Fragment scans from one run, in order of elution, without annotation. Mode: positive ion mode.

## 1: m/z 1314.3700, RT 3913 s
"Mass","intensity"
"355.227","22.5"
"432.142","16.2"
"579.441","17.1"
"1054.894","21.5"
"1082.605","15.8"
"1208.664","22.3"
"1265.562","100.0"
"1279.388","32.6"

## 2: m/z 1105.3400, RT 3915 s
"Mass","intensity"
"149.045","4.2"
"163.060","6.2"
"223.063","7.6"
"237.079","100.0"
"238.080","46.8"
"239.076","52.8"
"240.078","14.6"
"311.097","4.0"
"312.100","3.5"
"313.096","3.0"

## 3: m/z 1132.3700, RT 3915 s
"Mass","intensity"
"371.115","9.0"
"447.150","8.6"
"845.640","8.2"
"928.787","8.5"
"1037.358","14.1"
"1044.562","12.7"
"1054.390","35.9"
"1055.341","100.0"
"1057.067","11.0"
"1103.678","16.1"

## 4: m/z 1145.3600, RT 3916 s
"Mass","intensity"
"445.099","59.0"
"462.987","55.6"
"504.270","46.2"
"598.607","47.9"
"733.493","80.1"
"821.952","56.9"
"824.845","47.9"
"1014.042","60.7"
"1060.980","100.0"
"1127.200","81.2"

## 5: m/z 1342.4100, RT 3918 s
"Mass","intensity"
"340.961","44.1"
"342.991","43.5"
"355.109","99.7"
"356.210","52.6"
"356.992","42.9"
"429.126","42.8"
"433.082","51.0"
"1265.521","100.0"
"1324.162","77.5"
"1342.421","76.5"

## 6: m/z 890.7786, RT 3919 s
"Mass","intensity"
"575.560","17.6"
"577.645","15.9"
"589.560","27.6"
"591.552","24.0"
"617.683","15.1"
"707.730","17.7"
"827.793","60.0"
"831.673","100.0"
"845.774","22.7"
"872.812","20.0"

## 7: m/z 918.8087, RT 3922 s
"Mass","intensity"
"573.533","24.5"
"575.538","19.3"
"599.528","13.2"
"601.560","22.9"
"617.564","3.4"
"837.779","6.0"
"855.801","100.0"
"873.726","3.6"
"900.863","13.7"
"918.813","36.9"

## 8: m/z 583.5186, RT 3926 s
"Mass","intensity"
"211.244","9.4"
"267.160","62.3"
"285.175","100.0"
"327.226","35.5"
"520.490","13.0"
"523.535","38.7"
"525.482","11.7"
"538.563","10.7"
"565.489","46.8"
"566.568","15.7"

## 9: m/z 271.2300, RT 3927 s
"Mass","intensity"
"94.024","29.9"
"175.084","32.4"
"176.122","30.9"
"177.158","39.5"
"190.146","30.4"
"200.140","33.1"
"201.154","39.4"
"214.146","72.1"
"215.117","100.0"
"229.164","36.9"

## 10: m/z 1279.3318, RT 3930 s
"Mass","intensity"
"327.033","51.4"
"341.054","80.1"
"355.159","75.6"
"372.129","66.4"
"429.158","100.0"
"431.194","50.9"
"445.194","57.7"
"447.170","55.8"
"519.139","44.0"
"1220.300","46.2"

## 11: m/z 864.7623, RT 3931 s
"Mass","intensity"
"95.086","5.8"
"146.982","77.7"
"184.073","100.0"
"659.595","30.2"
"680.627","7.7"
"681.556","40.1"
"681.649","61.0"
"805.530","8.6"
"805.649","13.2"
"864.754","5.8"

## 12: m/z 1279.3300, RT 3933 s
"Mass","intensity"
"281.119","52.5"
"341.172","60.7"
"342.179","41.3"
"355.120","100.0"
"371.295","95.9"
"372.170","62.1"
"429.120","91.7"
"430.167","51.5"
"445.236","88.3"
"519.216","31.6"

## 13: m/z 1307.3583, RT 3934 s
"Mass","intensity"
"355.121","70.4"
"371.110","42.9"
"429.081","67.1"
"445.336","34.1"
"684.520","34.3"
"921.128","46.6"
"1205.066","34.5"
"1245.363","47.5"
"1289.121","100.0"
"1290.384","38.4"

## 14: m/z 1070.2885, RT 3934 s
"Mass","intensity"
"237.027","100.0"
"311.066","17.5"
"340.968","9.3"
"355.015","19.0"
"371.068","12.2"
"385.055","9.3"
"429.088","13.4"
"445.171","8.3"
"459.122","8.1"
"607.209","8.2"

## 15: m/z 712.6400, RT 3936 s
"Mass","intensity"
"411.358","16.9"
"412.352","31.2"
"413.345","28.4"
"437.387","21.9"
"438.386","60.5"
"439.348","61.0"
"551.525","14.3"
"578.554","37.9"
"579.557","100.0"
"695.645","23.4"

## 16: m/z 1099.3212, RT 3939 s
"Mass","intensity"
"459.233","32.4"
"826.544","35.1"
"838.709","28.7"
"919.905","28.6"
"1007.703","40.0"
"1022.266","38.3"
"1039.517","25.1"
"1063.022","33.9"
"1081.207","100.0"
"1082.082","65.6"

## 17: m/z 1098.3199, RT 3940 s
"Mass","intensity"
"237.072","40.1"
"423.370","16.5"
"607.206","21.6"
"842.678","17.5"
"968.553","18.3"
"1021.352","51.5"
"1035.094","28.8"
"1052.100","16.2"
"1080.030","100.0"
"1080.939","24.3"

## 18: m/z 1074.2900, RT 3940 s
"Mass","intensity"
"223.063","6.2"
"237.079","100.0"
"238.080","38.5"
"239.075","33.6"
"240.077","5.2"
"311.098","4.2"
"312.095","2.3"
"313.094","2.2"
"355.067","2.4"
"357.068","3.0"

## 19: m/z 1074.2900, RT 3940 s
"Mass","intensity"
"236.998","100.0"
"238.002","54.6"
"238.993","48.2"
"311.055","17.6"
"313.002","12.2"
"355.050","10.8"
"357.089","10.8"
"373.016","11.8"
"429.198","9.4"
"461.111","12.5"

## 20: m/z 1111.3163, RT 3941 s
"Mass","intensity"
"779.715","14.1"
"838.766","19.2"
"955.059","12.8"
"1029.987","16.1"
"1049.005","15.7"
"1051.868","13.0"
"1053.078","19.2"
"1054.051","15.1"
"1093.020","100.0"
"1094.098","65.0"

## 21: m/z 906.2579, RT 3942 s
"Mass","intensity"
"149.045","50.3"
"221.084","63.3"
"225.043","41.9"
"281.051","37.4"
"285.010","35.2"
"299.062","51.3"
"341.018","57.8"
"355.070","100.0"
"359.029","85.5"
"429.089","31.0"

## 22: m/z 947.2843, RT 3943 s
"Mass","intensity"
"600.596","20.6"
"639.552","27.6"
"667.548","33.1"
"672.534","22.1"
"690.619","24.5"
"809.860","17.1"
"811.636","20.3"
"836.866","22.0"
"883.953","96.3"
"928.861","100.0"

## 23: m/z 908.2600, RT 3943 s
"Mass","intensity"
"149.045","79.7"
"221.084","80.1"
"225.043","54.1"
"281.051","41.6"
"299.062","49.6"
"341.018","51.3"
"355.070","100.0"
"356.070","43.6"
"357.067","51.2"
"359.028","79.1"

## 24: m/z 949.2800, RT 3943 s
"Mass","intensity"
"350.036","44.2"
"355.120","48.4"
"651.027","100.0"
"809.857","76.4"
"810.716","68.6"
"825.725","64.7"
"867.956","63.5"
"916.865","49.3"
"931.032","56.7"
"931.789","54.8"

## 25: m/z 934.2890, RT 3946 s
"Mass","intensity"
"355.072","65.4"
"429.097","79.0"
"605.519","76.3"
"633.535","100.0"
"835.565","37.1"
"870.734","61.9"
"875.883","65.7"
"889.038","50.8"
"915.902","54.2"
"916.729","45.0"

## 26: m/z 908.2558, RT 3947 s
"Mass","intensity"
"149.045","94.7"
"221.084","79.4"
"225.043","67.0"
"299.062","52.4"
"343.016","61.5"
"355.070","71.8"
"356.070","54.9"
"357.068","100.0"
"359.029","59.8"
"361.026","88.2"

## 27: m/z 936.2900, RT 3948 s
"Mass","intensity"
"547.261","48.8"
"552.594","40.7"
"560.532","67.6"
"578.451","42.0"
"579.306","49.9"
"635.710","53.9"
"820.714","55.4"
"881.855","41.2"
"917.242","42.2"
"918.392","100.0"

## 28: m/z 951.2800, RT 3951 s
"Mass","intensity"
"281.102","38.1"
"459.538","42.0"
"757.787","61.2"
"776.805","56.7"
"782.721","40.2"
"852.206","39.2"
"891.571","35.6"
"919.989","46.0"
"922.980","33.2"
"933.986","100.0"

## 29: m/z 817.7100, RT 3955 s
"Mass","intensity"
"184.065","100.0"
"185.039","18.2"
"186.037","3.7"
"798.766","18.6"
"799.758","11.9"
"817.707","1.2"

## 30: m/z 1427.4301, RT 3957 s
"Mass","intensity"
"852.766","75.0"
"877.627","34.9"
"1167.235","32.1"
"1327.217","31.2"
"1367.397","100.0"
"1395.732","47.1"
"1397.654","36.7"
"1409.336","38.6"
"1410.495","35.7"
"1411.387","31.5"

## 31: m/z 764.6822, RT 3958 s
"Mass","intensity"
"95.086","6.5"
"146.982","7.7"
"184.073","100.0"
"185.077","24.6"
"186.078","11.7"
"465.388","6.2"
"466.396","6.6"
"467.400","6.0"
"640.600","24.8"
"641.604","7.9"

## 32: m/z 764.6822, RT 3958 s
"Mass","intensity"
"464.438","28.5"
"465.445","41.8"
"466.446","33.6"
"467.457","31.9"
"575.561","35.0"
"602.608","27.2"
"603.609","65.2"
"623.623","31.0"
"640.687","100.0"
"747.756","98.0"

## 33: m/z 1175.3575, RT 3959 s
"Mass","intensity"
"149.045","3.4"
"163.061","4.5"
"221.083","2.0"
"223.063","8.1"
"225.043","2.1"
"237.079","100.0"
"238.080","19.5"
"239.075","12.5"
"299.061","2.6"
"311.097","5.2"

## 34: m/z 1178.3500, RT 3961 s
"Mass","intensity"
"149.045","4.3"
"163.060","4.5"
"223.063","11.6"
"224.063","3.8"
"225.058","5.1"
"237.079","100.0"
"238.079","33.8"
"239.076","32.3"
"240.077","3.8"
"311.097","3.8"

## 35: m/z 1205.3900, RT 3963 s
"Mass","intensity"
"267.946","20.6"
"577.486","18.3"
"655.763","35.9"
"695.536","23.9"
"949.693","30.4"
"1104.912","18.9"
"1125.449","25.1"
"1127.678","26.5"
"1128.366","100.0"
"1142.544","49.3"

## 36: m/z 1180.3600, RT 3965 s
"Mass","intensity"
"163.060","4.9"
"223.063","6.1"
"225.059","4.7"
"237.079","100.0"
"238.079","44.9"
"239.076","63.9"
"240.077","16.0"
"241.072","5.6"
"311.096","3.3"
"312.098","4.5"

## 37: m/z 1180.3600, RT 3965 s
"Mass","intensity"
"907.289","2.1"
"908.272","1.9"
"909.231","3.1"
"1129.360","3.0"
"1130.764","31.2"
"1131.381","100.0"
"1132.243","1.6"
"1180.347","24.8"

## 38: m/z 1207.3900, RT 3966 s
"Mass","intensity"
"554.452","44.5"
"607.450","55.7"
"845.559","60.2"
"852.562","91.1"
"875.300","61.5"
"951.974","58.2"
"1030.231","100.0"
"1073.109","81.1"
"1129.256","63.2"
"1130.485","63.7"

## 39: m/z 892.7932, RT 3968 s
"Mass","intensity"
"125.000","2.2"
"146.982","1.4"
"184.073","100.0"
"317.211","1.3"
"575.506","1.0"
"577.525","1.5"
"637.477","1.3"

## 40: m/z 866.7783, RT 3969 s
"Mass","intensity"
"184.013","75.0"
"549.528","41.4"
"551.657","69.0"
"577.566","100.0"
"592.589","35.4"
"593.604","72.2"
"611.527","40.0"
"681.777","37.9"
"725.781","56.4"
"807.772","72.9"

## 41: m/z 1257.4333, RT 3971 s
"Mass","intensity"
"610.454","14.1"
"900.330","21.9"
"953.071","13.4"
"965.180","16.5"
"1099.250","13.4"
"1198.778","20.9"
"1200.092","24.2"
"1226.366","18.6"
"1240.252","100.0"
"1241.045","25.8"

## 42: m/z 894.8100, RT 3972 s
"Mass","intensity"
"184.073","100.0"
"317.209","7.3"
"319.224","5.1"
"549.486","5.1"
"575.504","9.3"
"577.518","7.8"
"611.464","5.9"
"613.482","3.9"
"637.480","6.6"
"638.482","4.5"

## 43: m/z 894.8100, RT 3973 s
"Mass","intensity"
"549.542","52.1"
"551.528","39.2"
"575.552","89.0"
"576.556","3.4"
"577.553","100.0"
"593.546","5.9"
"639.535","3.5"
"831.765","37.1"
"876.839","5.2"
"894.813","37.3"

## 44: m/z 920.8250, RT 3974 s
"Mass","intensity"
"184.073","100.0"
"317.210","16.0"
"319.224","31.8"
"320.229","9.1"
"575.508","11.2"
"577.521","8.3"
"601.512","9.2"
"637.480","26.8"
"638.483","45.3"
"640.498","24.6"

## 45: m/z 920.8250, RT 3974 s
"Mass","intensity"
"575.563","79.6"
"577.583","38.7"
"601.578","74.8"
"603.621","45.2"
"619.602","5.4"
"835.809","4.5"
"838.785","8.8"
"839.853","11.1"
"857.884","100.0"
"902.820","12.9"

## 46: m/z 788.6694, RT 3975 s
"Mass","intensity"
"184.041","56.8"
"490.478","12.1"
"491.490","22.6"
"492.485","33.5"
"599.571","11.0"
"600.585","34.5"
"602.615","15.9"
"754.752","9.2"
"771.991","17.9"
"772.732","100.0"

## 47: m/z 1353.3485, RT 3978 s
"Mass","intensity"
"281.025","27.9"
"340.921","71.7"
"355.061","40.4"
"356.096","45.5"
"371.061","100.0"
"429.051","57.1"
"430.146","48.4"
"445.129","57.4"
"446.138","21.0"
"1335.395","19.5"

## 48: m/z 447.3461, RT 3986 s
"Mass","intensity"
"141.082","64.7"
"148.972","6.3"
"167.069","1.5"
"289.077","100.0"
"307.173","28.9"
"429.383","1.2"
"431.045","7.3"

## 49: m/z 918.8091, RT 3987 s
"Mass","intensity"
"575.546","57.2"
"591.570","67.2"
"601.560","24.4"
"603.666","21.8"
"616.536","26.0"
"617.532","68.4"
"619.680","35.4"
"855.890","30.9"
"873.758","100.0"
"900.800","19.6"

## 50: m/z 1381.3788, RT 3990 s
"Mass","intensity"
"326.130","65.4"
"429.091","40.4"
"683.390","63.6"
"753.474","62.0"
"830.683","72.4"
"892.320","45.8"
"1125.828","48.2"
"1272.578","39.2"
"1308.105","100.0"
"1335.228","99.7"

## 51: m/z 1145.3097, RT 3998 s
"Mass","intensity"
"149.045","1.9"
"163.061","1.9"
"223.063","6.5"
"237.079","100.0"
"238.080","21.4"
"239.075","12.6"
"281.053","1.9"
"285.009","2.0"
"311.099","4.8"
"355.069","2.5"

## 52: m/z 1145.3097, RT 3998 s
"Mass","intensity"
"237.058","100.0"
"238.073","35.5"
"239.046","17.7"
"281.044","13.5"
"311.060","32.3"
"341.091","12.5"
"355.137","21.4"
"371.159","17.0"
"429.198","16.2"
"445.235","19.8"

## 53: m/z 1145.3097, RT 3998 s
"Mass","intensity"
"237.052","100.0"
"238.061","27.4"
"311.123","27.4"
"355.197","28.3"
"371.054","19.3"
"385.159","14.5"
"429.207","23.2"
"430.091","14.4"
"608.282","18.5"
"830.380","14.9"

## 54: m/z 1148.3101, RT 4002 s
"Mass","intensity"
"237.007","100.0"
"238.071","40.6"
"239.033","74.2"
"283.095","27.3"
"312.098","22.9"
"313.185","29.8"
"343.098","38.1"
"505.234","24.8"
"609.285","41.2"
"757.266","25.4"

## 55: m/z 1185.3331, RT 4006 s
"Mass","intensity"
"779.549","37.2"
"837.857","63.9"
"838.740","19.4"
"940.025","20.3"
"944.999","17.6"
"1089.204","19.5"
"1127.065","45.4"
"1143.207","22.2"
"1168.285","100.0"
"1169.045","42.2"

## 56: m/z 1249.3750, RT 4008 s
"Mass","intensity"
"131.965","6.7"
"223.062","6.6"
"237.079","100.0"
"238.078","20.3"
"502.064","7.2"
"572.139","7.1"
"695.075","6.7"
"1108.950","7.8"
"1159.669","8.7"
"1244.014","12.0"

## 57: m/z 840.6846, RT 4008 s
"Mass","intensity"
"196.990","31.4"
"545.498","10.4"
"597.549","7.6"
"599.555","6.3"
"655.622","19.2"
"779.723","12.0"
"780.682","100.0"
"781.673","35.1"
"795.663","33.4"
"823.716","28.9"

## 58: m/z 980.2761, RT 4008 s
"Mass","intensity"
"149.045","83.0"
"221.084","88.5"
"225.043","62.8"
"239.095","42.5"
"281.051","81.4"
"299.062","100.0"
"341.018","65.3"
"355.070","93.0"
"359.028","99.0"
"415.036","46.2"

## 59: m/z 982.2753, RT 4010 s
"Mass","intensity"
"149.045","100.0"
"221.084","79.9"
"225.043","55.4"
"239.094","43.1"
"281.051","64.5"
"299.061","74.4"
"341.018","48.0"
"355.069","67.1"
"359.029","71.8"
"361.027","35.9"

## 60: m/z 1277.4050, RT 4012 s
"Mass","intensity"
"460.060","3.6"
"620.369","8.2"
"655.585","4.4"
"757.114","7.3"
"933.316","12.9"
"1132.020","3.8"
"1201.385","100.0"
"1234.252","6.0"
"1243.208","6.7"

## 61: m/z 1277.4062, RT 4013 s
"Mass","intensity"
"385.079","9.1"
"681.420","5.2"
"950.080","11.9"
"1199.220","6.9"
"1200.502","100.0"
"1217.635","11.6"
"1245.434","19.5"
"1259.215","21.0"

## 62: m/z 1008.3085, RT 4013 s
"Mass","intensity"
"281.242","100.0"
"429.154","92.2"
"503.165","67.7"
"650.955","44.0"
"695.527","32.6"
"945.470","48.5"
"962.160","62.7"
"963.306","50.8"
"976.951","33.7"
"991.113","56.2"

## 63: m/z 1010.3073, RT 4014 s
"Mass","intensity"
"429.077","35.0"
"505.129","77.4"
"697.514","27.0"
"864.725","49.3"
"921.212","38.6"
"947.799","50.5"
"949.083","61.7"
"965.929","40.8"
"967.124","31.4"
"992.099","100.0"

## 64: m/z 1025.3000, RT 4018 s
"Mass","intensity"
"567.959","22.9"
"597.558","39.9"
"796.859","46.5"
"837.711","38.6"
"863.477","100.0"
"900.235","59.6"
"943.800","32.7"
"963.159","41.5"
"969.559","28.5"
"1006.751","38.0"

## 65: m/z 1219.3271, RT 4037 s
"Mass","intensity"
"281.046","47.0"
"311.158","53.9"
"355.143","100.0"
"445.167","49.8"
"446.296","34.8"
"607.263","32.6"
"682.224","32.2"
"757.244","42.6"
"905.252","78.0"
"1188.329","43.8"

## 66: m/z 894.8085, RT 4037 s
"Mass","intensity"
"95.086","4.7"
"109.101","2.5"
"121.101","2.3"
"125.000","2.8"
"184.073","100.0"
"321.240","2.4"
"577.521","3.6"
"597.481","4.4"
"598.491","5.1"
"599.495","6.4"

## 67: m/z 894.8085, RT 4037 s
"Mass","intensity"
"577.537","65.1"
"578.596","20.0"
"579.559","23.3"
"597.495","24.0"
"598.488","17.8"
"599.602","26.0"
"620.586","25.9"
"621.574","34.6"
"639.521","18.0"
"877.805","100.0"

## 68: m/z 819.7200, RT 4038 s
"Mass","intensity"
"183.987","100.0"
"184.966","26.8"
"546.485","13.4"
"547.595","18.1"
"563.441","13.6"
"575.598","18.1"
"576.564","17.5"
"801.724","33.0"
"802.722","40.6"
"819.720","64.5"

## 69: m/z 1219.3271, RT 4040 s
"Mass","intensity"
"281.111","40.3"
"311.185","96.5"
"341.154","85.2"
"355.148","100.0"
"371.093","40.6"
"385.222","54.3"
"429.194","51.3"
"459.306","53.3"
"829.936","50.9"
"904.259","70.2"

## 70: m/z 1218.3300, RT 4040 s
"Mass","intensity"
"281.097","43.3"
"311.159","100.0"
"355.102","54.8"
"385.179","38.8"
"429.163","44.8"
"503.163","71.1"
"607.232","48.9"
"829.401","67.5"
"903.402","40.1"
"1185.238","46.9"

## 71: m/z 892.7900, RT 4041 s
"Mass","intensity"
"577.560","46.2"
"591.564","14.0"
"592.589","4.9"
"593.579","28.6"
"595.523","30.5"
"597.558","30.8"
"599.536","19.0"
"619.574","68.7"
"857.792","19.1"
"875.779","100.0"

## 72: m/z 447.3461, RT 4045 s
"Mass","intensity"
"83.118","2.0"
"85.119","16.6"
"99.081","14.4"
"141.074","69.8"
"149.009","4.1"
"167.039","1.2"
"289.071","100.0"
"307.199","27.8"
"431.098","3.9"

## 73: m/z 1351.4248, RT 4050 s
"Mass","intensity"
"340.909","9.2"
"355.114","9.3"
"445.147","10.1"
"505.179","14.6"
"838.006","14.2"
"1191.123","12.1"
"1274.609","40.1"
"1275.419","100.0"
"1295.000","12.9"
"1322.367","7.8"

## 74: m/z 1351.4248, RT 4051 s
"Mass","intensity"
"682.367","21.3"
"833.039","5.2"
"977.977","10.3"
"1165.313","8.0"
"1211.327","5.2"
"1273.371","10.3"
"1274.499","100.0"
"1278.086","13.2"
"1285.843","18.2"
"1333.161","11.3"

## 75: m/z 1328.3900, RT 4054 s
"Mass","intensity"
"981.526","1.1"
"982.388","1.1"
"1055.514","1.2"
"1056.474","1.9"
"1057.378","2.0"
"1277.542","2.9"
"1279.249","100.0"
"1280.036","3.8"

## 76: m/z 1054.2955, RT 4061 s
"Mass","intensity"
"149.045","86.5"
"221.084","87.6"
"225.043","58.3"
"239.095","45.9"
"281.051","63.1"
"285.009","45.3"
"299.062","83.5"
"355.070","100.0"
"356.070","48.1"
"359.029","54.3"

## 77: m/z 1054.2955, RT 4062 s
"Mass","intensity"
"149.045","60.0"
"221.084","67.7"
"225.043","48.2"
"239.095","30.2"
"281.051","56.2"
"285.010","31.8"
"299.062","66.0"
"341.018","35.8"
"355.070","100.0"
"359.028","54.2"

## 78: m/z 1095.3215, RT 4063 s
"Mass","intensity"
"952.930","28.0"
"954.660","20.1"
"977.186","18.4"
"1010.499","17.3"
"1025.603","18.6"
"1035.052","30.3"
"1036.221","25.2"
"1076.503","50.5"
"1077.321","100.0"
"1078.131","82.9"

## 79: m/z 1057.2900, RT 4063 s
"Mass","intensity"
"149.045","100.0"
"221.084","93.9"
"225.043","63.6"
"239.095","47.8"
"281.052","57.7"
"299.062","84.4"
"355.070","82.1"
"356.071","55.6"
"357.068","56.7"
"359.028","53.0"

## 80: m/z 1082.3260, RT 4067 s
"Mass","intensity"
"355.044","39.1"
"429.190","62.1"
"499.587","21.8"
"503.337","29.2"
"825.776","34.7"
"1022.208","73.4"
"1022.962","18.9"
"1037.329","34.4"
"1064.219","100.0"
"1065.010","40.5"

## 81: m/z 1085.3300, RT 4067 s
"Mass","intensity"
"429.038","23.4"
"654.274","24.5"
"921.923","23.9"
"922.976","27.7"
"924.074","29.6"
"944.134","27.0"
"1027.079","23.7"
"1039.970","27.5"
"1050.012","44.1"
"1068.052","100.0"

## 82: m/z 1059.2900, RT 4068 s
"Mass","intensity"
"281.075","42.1"
"283.041","44.0"
"355.078","86.8"
"356.057","79.9"
"357.080","100.0"
"358.081","64.1"
"431.118","50.5"
"505.212","44.1"
"506.157","38.3"
"1042.186","42.6"

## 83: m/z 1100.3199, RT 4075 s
"Mass","intensity"
"481.314","33.8"
"560.587","52.7"
"785.766","43.1"
"838.781","63.8"
"970.779","33.9"
"991.964","46.6"
"1037.114","49.7"
"1040.118","63.9"
"1051.448","100.0"
"1055.095","48.5"

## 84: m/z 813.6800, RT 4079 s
"Mass","intensity"
"183.997","100.0"
"185.120","1.1"
"599.574","1.7"
"627.653","1.2"
"628.581","16.0"
"672.796","1.5"
"753.547","4.0"
"754.553","2.6"
"795.702","26.2"
"796.489","1.4"

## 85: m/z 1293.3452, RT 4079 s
"Mass","intensity"
"223.062","8.6"
"237.079","100.0"
"238.079","21.7"
"239.076","8.0"
"296.949","5.8"
"403.969","6.6"
"468.155","5.9"
"600.134","6.0"
"966.624","6.2"
"1244.088","6.8"

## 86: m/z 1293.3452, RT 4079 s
"Mass","intensity"
"311.163","100.0"
"313.036","39.1"
"341.006","59.4"
"355.152","99.7"
"357.074","57.7"
"681.321","49.9"
"682.109","38.3"
"831.362","50.1"
"905.256","39.8"
"1261.374","70.3"

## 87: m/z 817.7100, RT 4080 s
"Mass","intensity"
"183.996","100.0"
"184.985","16.3"
"495.465","9.8"
"496.478","14.0"
"549.528","6.3"
"550.520","9.6"
"576.618","11.6"
"798.866","5.8"
"799.760","19.6"
"800.755","27.4"

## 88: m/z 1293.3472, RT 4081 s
"Mass","intensity"
"94.127","5.2"
"223.064","7.9"
"225.280","5.5"
"237.079","100.0"
"238.079","13.9"
"277.233","5.0"
"650.811","5.3"
"921.207","5.1"
"1038.973","5.1"
"1244.048","5.0"

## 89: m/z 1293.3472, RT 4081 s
"Mass","intensity"
"280.985","38.3"
"311.127","100.0"
"341.001","47.2"
"355.082","82.9"
"429.071","88.1"
"430.130","43.8"
"445.094","42.2"
"607.314","40.7"
"608.314","48.6"
"978.354","44.5"

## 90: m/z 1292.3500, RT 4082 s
"Mass","intensity"
"311.097","99.7"
"340.994","57.0"
"355.111","96.0"
"371.135","51.8"
"429.131","100.0"
"445.110","44.8"
"459.226","41.2"
"503.246","39.2"
"607.192","49.7"
"903.299","54.3"

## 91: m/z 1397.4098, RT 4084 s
"Mass","intensity"
"685.421","3.8"
"1126.285","26.4"
"1309.312","4.5"
"1323.502","19.5"
"1347.215","4.9"
"1348.474","100.0"

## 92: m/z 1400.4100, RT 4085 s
"Mass","intensity"
"608.410","3.4"
"684.243","2.5"
"808.604","4.2"
"841.771","3.3"
"1055.656","2.8"
"1127.382","2.8"
"1129.457","8.8"
"1147.557","3.1"
"1349.587","10.4"
"1351.413","100.0"

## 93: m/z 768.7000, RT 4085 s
"Mass","intensity"
"494.508","84.8"
"495.498","100.0"
"496.515","45.0"
"497.520","45.1"
"522.540","68.6"
"523.533","91.1"
"550.559","35.9"
"551.566","57.9"
"578.606","36.3"
"579.585","68.1"

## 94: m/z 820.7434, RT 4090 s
"Mass","intensity"
"521.497","10.5"
"522.463","6.5"
"547.525","12.9"
"548.527","54.7"
"549.520","100.0"
"550.501","61.1"
"576.539","8.1"
"577.543","7.6"
"803.757","23.0"
"804.754","30.2"

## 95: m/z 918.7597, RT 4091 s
"Mass","intensity"
"311.246","7.6"
"573.573","62.8"
"574.547","100.0"
"597.564","9.2"
"598.538","17.7"
"622.547","10.8"
"647.550","7.7"
"648.567","18.6"
"884.808","8.2"
"902.802","84.0"

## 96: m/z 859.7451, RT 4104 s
"Mass","intensity"
"561.495","15.2"
"562.559","17.4"
"563.544","13.0"
"602.604","14.5"
"603.544","17.7"
"718.809","26.1"
"799.660","11.5"
"824.899","12.8"
"841.883","31.8"
"842.767","100.0"

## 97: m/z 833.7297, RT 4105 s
"Mass","intensity"
"146.981","4.5"
"149.044","6.9"
"184.073","100.0"
"185.076","10.3"
"221.083","6.7"
"281.051","5.7"
"299.061","7.6"
"355.068","13.1"
"356.071","9.2"
"650.585","23.9"

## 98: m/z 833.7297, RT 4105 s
"Mass","intensity"
"184.031","26.8"
"355.069","71.6"
"356.055","50.0"
"577.664","25.4"
"606.627","34.9"
"692.734","31.4"
"773.681","22.3"
"774.708","100.0"
"815.871","50.6"
"816.773","82.0"

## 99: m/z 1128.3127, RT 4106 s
"Mass","intensity"
"149.045","83.1"
"221.084","93.5"
"225.043","62.5"
"239.094","44.0"
"281.051","57.9"
"285.010","46.4"
"299.062","76.4"
"341.018","50.4"
"355.069","100.0"
"359.029","69.2"

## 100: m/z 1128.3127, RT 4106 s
"Mass","intensity"
"149.045","65.8"
"221.084","79.6"
"225.043","62.8"
"239.095","43.0"
"281.051","57.3"
"285.010","41.5"
"299.062","70.5"
"341.018","51.3"
"355.070","100.0"
"359.029","78.9"

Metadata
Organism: Mus musculus
Acquired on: LTQ Orbitrap Velos
Study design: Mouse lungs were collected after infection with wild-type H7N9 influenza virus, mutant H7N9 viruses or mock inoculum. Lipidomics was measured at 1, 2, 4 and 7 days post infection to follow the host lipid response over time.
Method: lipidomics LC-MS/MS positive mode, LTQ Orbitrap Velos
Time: 2 days
Material: lung
Dataset: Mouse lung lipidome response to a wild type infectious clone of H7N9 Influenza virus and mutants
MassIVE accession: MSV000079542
